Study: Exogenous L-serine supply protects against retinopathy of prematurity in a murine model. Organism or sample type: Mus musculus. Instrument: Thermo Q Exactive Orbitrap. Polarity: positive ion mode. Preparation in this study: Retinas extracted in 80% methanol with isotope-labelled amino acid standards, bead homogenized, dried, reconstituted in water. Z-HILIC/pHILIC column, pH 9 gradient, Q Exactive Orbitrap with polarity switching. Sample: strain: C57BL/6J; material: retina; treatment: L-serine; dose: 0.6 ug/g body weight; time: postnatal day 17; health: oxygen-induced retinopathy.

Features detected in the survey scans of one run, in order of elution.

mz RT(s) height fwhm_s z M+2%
145.0140 509 3.9e4 31 - -
78.3586 509 3.0e4 29 - -
116.0937 509 2.8e4 13 - -
221.8659 509 2.7e4 14 - -
395.1041 510 2.5e5 12 1 -
152.0904 510 2.4e5 16 - -
138.1217 510 1.1e5 13 - -
313.1244 510 9.4e4 9 - -
588.1088 510 8.9e4 10 1 -
205.0438 510 7.3e4 8 - -
130.0771 510 6.0e4 14 - -
417.0859 510 5.4e4 10 - -
74.0871 510 5.2e4 5 - -
92.1268 510 4.4e4 6 - -
246.1326 510 4.1e4 13 - -
169.0717 510 4.1e4 96 - -
209.0549 510 2.7e4 9 - -
175.0707 512 2.1e5 9 - -
69.0704 512 1.3e5 14 - -
158.0443 512 1.2e5 9 - -
133.0988 512 1.1e5 14 - -
213.1126 512 9.5e4 12 1 -
197.0524 512 3.5e4 8 - -
84.6899 512 3.2e4 25 - -
245.0759 512 2.6e4 13 - -
214.0135 512 2.5e4 8 - -
152.0890 513 1.8e5 8 - -
138.1154 513 1.3e5 14 - -
91.1136 513 9.0e4 12 - -
210.0422 513 8.8e4 10 - -
91.1073 513 8.5e4 13 - -
87.0939 513 7.3e4 7 - -
155.0098 513 4.2e4 7 - -
184.0631 513 4.1e4 13 - -
110.0350 514 2.1e5 13 - -
150.0245 514 1.8e5 5 - -
133.0034 514 7.4e4 7 - -
283.1502 514 6.0e4 12 - -
134.0458 514 3.0e4 13 - -
227.1129 514 2.9e4 11 - -
228.0526 516 6.6e4 11 - -
341.0608 516 4.4e4 12 - -
234.0784 516 3.3e4 13 - -
109.0510 516 2.7e4 9 - -
153.0402 517 2.0e5 13 - -
303.1049 517 1.3e5 11 - -
267.0577 517 1.1e5 16 - -
147.0110 517 1.0e5 5 - -
627.1855 517 9.4e4 11 - -
86.1116 517 7.6e4 15 - -
157.0708 517 5.4e4 11 - -
253.0056 517 5.3e4 14 - -
255.0038 517 4.4e4 18 - -
161.0916 517 3.5e4 12 - -
196.0198 517 3.5e4 12 - -
207.0166 517 3.2e4 16 - -
155.0683 518 2.8e5 14 - -
175.0529 518 9.7e4 12 - -
301.1067 518 7.5e4 9 - -
89.0423 518 4.5e4 11 - -
175.0349 518 4.2e4 15 - -
139.9875 518 3.9e4 15 - -
211.9791 518 2.9e4 13 - -
151.0574 520 1.5e5 11 - -
134.0309 520 5.6e4 14 - -
155.0745 520 5.2e4 12 - -
100.0508 520 4.6e4 12 - -
105.0006 520 4.3e4 12 - -
105.0370 520 3.8e4 12 - -
85.0111 520 3.6e4 14 - -
103.0755 520 2.9e4 110 - -
111.0592 520 2.7e4 9 - -
107.0656 521 1.1e5 12 - -
91.0401 521 9.5e4 14 - -
152.0890 521 9.3e4 8 1 -
194.0214 521 5.0e4 14 - -
113.0476 522 1.2e5 5 - -
417.1226 522 9.3e4 8 - -
140.0440 522 9.3e4 12 - -
224.0578 522 6.4e4 15 - -
151.0550 522 6.1e4 12 - -
228.0348 522 5.6e4 12 - -
138.0776 522 2.8e4 11 - -
239.0004 522 2.8e4 32 - -
115.0212 522 2.6e4 11 - -
112.0717 524 1.5e5 8 - -
150.0903 524 1.3e5 8 - -
156.1060 524 4.0e4 15 - -
100.0396 524 2.9e4 16 - -
168.0761 525 3.0e5 11 1 -
112.0289 525 2.1e5 10 - -
132.0947 525 1.7e5 11 - -
111.0555 525 1.2e5 12 - -
228.0969 525 1.0e5 10 - -
177.0873 525 9.0e4 11 - -
202.1178 525 8.0e4 16 - -
139.0199 525 4.2e4 8 - -
244.0222 525 3.5e4 11 - -
340.1049 525 2.6e4 10 - -
121.0396 527 2.6e5 10 - -
509.1586 527 1.2e5 8 1 -
93.0451 527 9.7e4 8 - -
213.1225 527 6.2e4 15 - -
83.0608 527 5.7e4 78 - -
113.0476 528 2.0e5 11 1 -
94.0403 528 8.1e4 15 - -
250.9868 528 4.5e4 32 - -
256.0958 528 4.3e4 15 - -
512.1719 528 3.9e4 14 - -
216.0971 528 2.9e4 12 - -
95.0243 529 9.4e4 15 - -
172.0962 529 8.1e4 16 - -
245.0890 529 4.4e4 14 - -
112.0294 533 1.9e5 7 1 -
112.0721 533 1.7e5 5 - -
378.1319 533 4.2e4 12 - -
348.0653 533 3.7e4 12 - -
244.1620 533 3.6e4 11 - -
120.0111 535 2.8e5 37 - -
147.0104 535 1.4e5 38 - -
197.9877 535 1.3e5 9 - -
223.0444 535 7.0e4 43 - -
80.9483 535 5.1e4 11 - -
270.0630 535 3.6e4 9 - -
199.0080 535 3.6e4 15 - -
713.0636 535 2.8e4 8 - -
96.9221 535 2.7e4 14 - -
636.0836 535 2.7e4 11 - -
156.9834 535 2.7e4 9 - -
166.0205 536 3.0e4 39 - -
206.0473 537 5.9e4 13 - -
229.0494 537 4.7e4 27 - -
130.0608 537 4.7e4 9 - -
174.0380 539 8.8e4 12 - -
142.0626 539 4.4e4 11 - -
388.0714 539 3.5e4 19 - -
152.0896 540 2.3e5 5 - -
322.0361 541 3.0e4 11 - -
217.1175 543 2.7e5 9 1 -
605.1449 543 8.3e4 22 - -
141.0359 543 3.6e4 12 - -
589.1711 544 2.4e5 21 1 5
284.1854 544 2.0e5 15 1 -
129.1021 544 1.7e5 13 - -
527.1827 544 1.4e5 17 1 -
240.1082 544 1.4e5 15 - -
86.0605 544 9.4e4 32 - -
310.1135 544 8.9e4 9 - -
100.0760 544 6.7e4 102 - -
398.1291 544 2.7e4 8 - -
144.0653 544 2.7e4 32 - -
568.1929 546 2.2e5 13 - -
188.0367 546 8.7e4 65 - -
136.0424 546 8.2e4 11 - -
128.0454 546 4.6e4 17 - -
206.1013 546 3.6e4 9 - -
228.0527 546 2.9e4 24 - -
155.0695 546 2.8e4 11 - -
284.1822 547 1.3e5 9 1 -
134.0459 547 6.6e4 16 - -
151.0485 547 2.9e4 8 - -
84.6885 547 2.8e4 9 - -
213.0531 548 2.7e4 17 - -
430.1557 550 8.9e4 13 1 -
160.0964 550 5.7e4 12 - -
257.1236 550 5.5e4 12 - -
569.1944 550 4.7e4 12 - -
90.0917 550 4.4e4 116 - -
199.0627 550 3.4e4 12 - -
151.5360 550 3.3e4 15 - -
152.5789 550 3.3e4 13 - -
136.0139 550 3.1e4 16 - -
170.0641 550 2.9e4 33 - -
404.1219 550 2.9e4 11 - -
629.1108 550 2.5e4 16 - -
574.0929 551 1.6e5 9 1 -
109.0510 551 7.3e4 13 - -
73.0765 551 4.0e4 6 - -
387.0461 551 2.7e4 19 - -
145.0141 553 2.9e4 16 - -
120.0655 555 2.2e5 9 - -
212.0909 555 8.5e4 13 1 -
300.1195 555 7.6e4 13 - -
227.1130 555 4.2e4 14 - -
149.0594 555 2.8e4 25 - -
103.9554 557 1.1e5 21 - -
95.0243 557 5.4e4 12 - -
203.1383 557 2.7e4 10 - -
254.0796 557 2.7e4 17 - -
334.1385 559 2.9e5 9 1 -
121.9661 559 1.2e5 26 - -
224.1121 559 9.4e4 14 - -
257.0735 559 8.3e4 10 - -
204.0860 559 8.3e4 29 - -
113.0346 559 6.9e4 9 - -
273.0473 559 5.1e4 10 - -
254.0684 559 4.5e4 10 - -
144.9498 559 4.1e4 25 - -
328.0619 559 3.5e4 13 - -
217.0675 559 3.5e4 24 - -
145.0132 561 3.9e4 13 - -
248.1232 561 3.0e4 13 - -
273.1070 563 8.7e4 8 - -
246.0938 563 5.5e4 10 - -
249.1071 563 3.8e4 7 - -
82.0656 563 2.9e4 14 - -
239.0005 564 5.6e4 9 - -
120.0475 564 2.9e4 10 - -
243.1695 565 9.5e4 8 - -
237.9103 565 7.7e4 25 - -
147.9834 565 7.4e4 29 - -
186.0755 565 4.9e4 14 - -
126.0549 565 4.8e4 8 - -
204.0585 565 4.5e4 4 - -
86.0321 566 2.7e5 6 - -
244.0782 566 1.4e5 19 - -
78.3273 566 5.2e4 17 - -
84.6881 568 1.2e5 16 - -
78.3584 568 9.8e4 19 - -
100.6464 568 9.0e4 10 - -
146.0525 568 5.8e4 17 - -
204.1656 569 1.4e5 12 - -
204.0176 569 1.1e5 16 - -
684.0592 569 8.5e4 8 - -
203.9182 569 8.4e4 16 - -
85.0144 569 8.1e4 16 - -
204.1597 569 7.9e4 12 - -
69.8935 569 7.4e4 16 - -
67.6147 569 7.4e4 11 - -
88.4611 569 7.1e4 15 - -
88.0509 569 6.9e4 19 - -
69.8941 569 6.3e4 22 - -
88.4583 569 5.2e4 16 - -
102.0910 571 2.4e5 10 - -
204.3343 571 2.0e5 11 - -
81.0452 571 2.0e5 11 - -
88.4600 571 1.0e5 11 - -
100.1109 571 8.6e4 15 - -
629.0485 571 8.5e4 15 - -
203.3226 571 8.4e4 15 - -
279.5782 571 8.0e4 13 - -
905.8420 571 7.4e4 15 - -
67.3105 571 6.6e4 16 - -
89.0882 571 5.8e4 18 - -
83.1618 571 5.5e4 11 - -
78.3763 571 5.4e4 15 - -
83.7900 571 5.4e4 10 - -
115.5382 571 5.3e4 11 - -
69.8926 571 5.3e4 13 - -
93.1504 571 5.1e4 13 - -
78.3884 571 5.1e4 8 - -
86.3782 571 4.8e4 8 - -
67.1587 571 4.7e4 17 - -
69.8674 571 4.3e4 20 - -
79.1445 571 4.1e4 15 - -
73.9925 571 4.1e4 12 - -
407.2373 572 2.9e5 10 - -
203.3135 572 2.1e5 10 - -
100.1118 572 1.9e5 12 - -
84.6895 572 1.5e5 7 - -
78.3608 572 1.3e5 9 - -
353.8417 572 1.1e5 12 - -
133.9990 572 8.7e4 11 - -
204.3324 572 8.6e4 16 - -
118.0162 572 8.6e4 13 - -
118.1559 572 8.5e4 15 - -
629.0570 572 8.1e4 16 - -
115.5408 572 8.1e4 7 - -
87.2673 572 7.6e4 16 - -
121.9513 572 7.5e4 8 - -
78.3289 572 7.3e4 14 - -
91.6856 572 7.3e4 15 - -
100.6492 572 7.1e4 16 - -
81.1155 572 6.7e4 17 - -
118.1030 572 5.9e4 14 - -
85.7203 572 5.8e4 8 - -
70.2893 572 5.8e4 12 - -
69.8686 572 5.6e4 10 - -
173.0204 572 5.5e4 5 - -
89.7853 572 5.4e4 16 - -
78.3564 572 4.9e4 10 - -
69.9200 572 4.7e4 8 - -
82.9533 572 4.7e4 19 - -
69.6458 572 4.5e4 11 - -
87.2679 572 4.5e4 16 - -
82.7463 572 3.7e4 25 - -
98.9844 573 2.6e5 10 - -
103.9554 573 1.7e5 20 - -
203.9110 573 1.5e5 15 - -
162.1118 573 1.5e5 9 - -
221.8714 573 1.5e5 11 - -
84.6878 573 1.3e5 15 - -
69.8946 573 1.3e5 8 - -
88.4591 573 1.1e5 13 - -
462.1630 573 9.9e4 13 - -
115.5392 573 9.6e4 12 - -
187.1550 573 9.1e4 10 - -
85.0148 573 8.7e4 16 - -
69.8687 573 8.4e4 12 - -
67.0080 573 8.2e4 8 - -
78.3574 573 8.0e4 15 - -
78.3280 573 7.9e4 11 - -
905.8280 573 7.6e4 8 - -
133.9967 573 7.3e4 12 - -
77.8072 573 7.0e4 11 - -
84.5214 573 6.9e4 13 - -
82.1292 573 6.8e4 14 - -
85.9387 573 5.8e4 11 - -
86.1583 573 5.7e4 18 - -
87.7172 573 5.5e4 16 - -
88.8577 573 5.3e4 16 - -
78.3900 573 5.3e4 9 - -
115.4844 573 5.2e4 18 - -
90.4911 573 5.1e4 13 - -
133.9296 573 4.7e4 18 - -
76.1370 573 4.6e4 11 - -
206.0472 575 1.7e5 7 - -
78.3590 575 1.4e5 13 - -
74.0241 575 1.4e5 12 - -
203.0478 575 1.4e5 9 - -
235.1643 575 1.4e5 9 - -
85.0432 575 1.3e5 13 - -
291.0205 575 1.1e5 10 - -
157.2624 575 1.1e5 15 - -
100.6480 575 1.0e5 13 - -
226.4588 575 8.0e4 6 - -
97.9916 575 7.6e4 21 - -
133.9994 575 7.3e4 11 - -
684.0690 575 6.4e4 13 - -
91.2049 575 6.1e4 15 - -
81.9252 575 3.7e4 15 - -
126.0660 576 2.8e5 11 - -
160.0600 576 1.7e5 8 - -
78.3598 576 1.3e5 12 - -
88.4607 576 1.1e5 12 - -
69.8949 576 9.4e4 11 - -
187.1566 576 7.1e4 12 - -
258.1077 577 1.7e5 13 - -
115.5403 577 7.5e4 13 - -
271.0347 577 6.9e4 5 - -
92.6581 577 5.2e4 7 - -
203.3243 577 4.5e4 8 - -
93.8963 577 3.8e4 9 - -
247.1278 579 2.2e5 8 - -
147.9832 579 8.7e4 65 - -
240.0527 579 7.5e4 11 - -
139.0175 579 5.4e4 38 - -
203.1384 579 4.8e4 10 - -
327.0070 579 3.6e4 31 - -
229.0494 580 1.8e5 12 - -
355.2870 580 1.2e5 54 - -
338.3405 580 4.9e4 49 - -
100.6479 580 4.9e4 10 - -
157.0603 580 4.9e4 11 - -
157.2628 580 4.7e4 15 - -
187.1071 580 3.9e4 13 - -
234.9174 580 3.7e4 8 - -
250.9867 580 3.0e4 6 - -
183.0429 581 2.7e5 11 - -
248.2206 581 1.1e5 6 1 -
284.2936 581 9.1e4 64 1 -
205.0246 581 8.5e4 8 - -
239.0003 581 8.2e4 25 - -
206.1012 581 8.0e4 11 - -
188.0910 581 3.9e4 7 - -
126.0218 583 1.3e5 11 - -
113.1074 583 1.2e5 83 - -
237.9102 583 1.0e5 57 - -
227.0063 583 6.4e4 11 - -
123.0915 583 2.5e4 34 - -
138.0248 584 3.0e5 9 1 -
181.0635 584 1.4e5 9 - -
332.0742 584 6.0e4 13 - -
281.0473 584 5.8e4 21 - -
225.0861 584 4.4e4 9 - -
179.0042 584 4.4e4 8 - -
120.0474 584 4.2e4 25 - -
133.0758 584 3.8e4 13 - -
279.1177 584 3.3e4 11 - -
252.1081 584 3.3e4 18 - -
244.0920 584 2.9e4 16 - -
97.0763 584 2.9e4 11 - -
124.0868 586 2.3e5 14 - -
123.9884 586 1.8e5 11 - -
72.0700 586 1.6e5 17 - -
224.1119 586 8.7e4 10 - -
236.9154 586 3.6e4 24 - -
93.0571 586 3.5e4 8 - -
285.1467 586 3.2e4 11 - -
77.0792 586 2.7e4 12 - -
94.0655 587 1.7e5 11 - -
219.0966 587 1.6e5 12 - -
185.9623 587 1.4e5 14 - -
143.9945 587 5.7e4 9 - -
333.0851 587 4.5e4 8 - -
141.1382 587 3.9e4 26 - -
201.9362 587 3.7e4 13 - -
189.0750 587 3.3e4 7 - -
124.0748 587 3.3e4 11 - -
115.5391 587 2.8e4 18 - -
